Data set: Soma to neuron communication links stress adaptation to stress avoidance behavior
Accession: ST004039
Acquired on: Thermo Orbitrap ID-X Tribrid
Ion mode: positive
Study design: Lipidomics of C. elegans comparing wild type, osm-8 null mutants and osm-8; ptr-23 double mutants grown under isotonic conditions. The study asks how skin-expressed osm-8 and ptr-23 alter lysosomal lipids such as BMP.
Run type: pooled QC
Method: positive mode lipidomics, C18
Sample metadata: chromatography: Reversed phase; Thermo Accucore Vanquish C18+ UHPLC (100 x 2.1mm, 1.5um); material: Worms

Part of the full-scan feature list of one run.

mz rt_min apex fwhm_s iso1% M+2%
464.2855 12.96 2.5e5 30 23 -
306.1912 12.96 2.5e5 41 - -
304.1755 12.96 2.4e5 50 - -
462.3062 12.96 2.4e5 29 - -
434.2749 12.96 2.2e5 37 - -
374.2538 12.96 2.2e5 37 - -
402.2487 12.96 2.2e5 38 20 -
288.1806 12.96 2.2e5 44 - -
344.2069 12.96 2.1e5 43 - -
422.2749 12.96 2.1e5 29 - -
446.2749 12.96 2.0e5 35 - -
478.3892 12.96 1.9e5 29 - -
632.5251 12.96 1.9e5 9 - -
378.2487 12.96 1.7e5 35 - -
494.2962 12.96 1.6e5 33 - -
294.1912 12.96 1.6e5 29 - -
446.3113 12.96 1.5e5 37 - -
738.5434 12.99 4.1e5 9 55 -
762.5442 12.99 3.0e5 8 51 -
774.6819 12.99 1.8e5 9 51 -
761.6163 13.04 1.7e6 11 47 -
734.5695 13.04 1.5e6 9 45 13
726.5054 13.04 2.4e5 8 41 -
803.5919 13.04 2.0e5 12 - -
798.5611 13.04 1.7e5 14 - -
885.7052 13.04 1.6e5 11 54 -
810.0919 13.06 2.0e5 6 - -
1408.0373 13.06 1.5e5 8 - -
818.6379 13.09 8.2e5 11 49 13
798.6490 13.09 4.0e5 11 47 -
1464.1001 13.09 4.0e5 9 72 31
538.5196 13.09 1.9e5 8 - -
798.5376 13.09 1.6e5 9 48 -
782.5668 13.11 1.1e6 17 41 -
682.5404 13.11 7.4e5 15 57 16
1434.0528 13.11 2.5e5 9 104 48
1490.1162 13.14 1.1e6 9 96 46
786.6387 13.14 5.8e5 18 - -
1460.0690 13.14 3.7e5 8 88 45
760.6304 13.14 2.3e5 14 28 -
822.6010 13.17 1.8e6 11 59 -
786.5382 13.17 2.5e5 11 66 -
786.5251 13.17 2.4e5 15 48 -
804.0917 13.17 1.6e5 6 - -
794.5901 13.19 1.7e6 11 51 13
797.5908 13.19 4.5e5 12 104 -
785.0851 13.19 2.1e5 11 - -
786.6480 13.22 1.1e6 14 43 10
787.6403 13.22 3.5e5 11 - -
605.5503 13.22 3.3e5 11 62 -
873.7060 13.22 3.1e5 17 51 21
786.6750 13.22 2.9e5 5 - -
777.5649 13.22 2.9e5 11 54 -
903.7149 13.22 2.8e5 11 40 -
887.7196 13.22 2.0e5 15 72 -
1190.3885 13.22 1.8e5 11 165 -
824.5594 13.24 2.2e5 18 52 -
768.5533 13.29 2.2e5 12 - -
644.5250 13.29 2.0e5 11 50 -
752.5204 13.34 2.9e5 14 - -
1472.0679 13.34 1.7e5 8 103 48
692.5226 13.37 8.9e5 11 44 -
726.5434 13.39 7.4e5 9 43 13
793.6428 13.42 1.3e6 9 46 12
380.2280 13.45 3.2e5 61 - -
344.2069 13.45 2.0e5 55 - -
290.1963 13.45 1.8e5 47 - -
764.5592 13.47 8.2e5 9 50 12
748.5857 13.47 5.8e5 11 44 -
413.2663 13.47 4.8e5 26 25 -
376.2331 13.47 3.9e5 52 - -
816.5881 13.47 3.3e5 11 53 -
332.2069 13.47 2.9e5 55 - -
352.2331 13.47 2.8e5 27 - -
348.2382 13.47 2.6e5 38 - -
434.2749 13.47 2.4e5 52 - -
348.2018 13.47 2.2e5 61 - -
478.3011 13.47 2.0e5 43 - -
476.2855 13.47 1.8e5 53 - -
402.2851 13.47 1.5e5 43 - -
836.6163 13.50 1.4e6 11 56 16
408.2593 13.50 3.9e5 28 21 -
464.2855 13.50 2.9e5 29 24 -
360.2382 13.50 2.7e5 53 - -
788.5811 13.50 2.7e5 9 54 27
306.1912 13.50 2.6e5 38 - -
436.2542 13.50 2.6e5 50 - -
388.2695 13.50 2.4e5 40 - -
805.6068 13.50 2.4e5 11 55 -
462.3063 13.50 2.2e5 46 27 -
787.6303 13.50 2.0e5 6 45 -
833.6387 13.50 2.0e5 9 51 -
802.5356 13.50 1.9e5 8 52 -
1034.7982 13.50 1.8e5 8 74 -
446.3113 13.50 1.7e5 34 - -
438.2698 13.50 1.6e5 28 - -
406.2437 13.52 5.2e5 47 20 -
346.2225 13.52 5.0e5 53 21 -
364.2331 13.52 4.5e5 38 22 -
390.2488 13.52 4.4e5 35 17 -
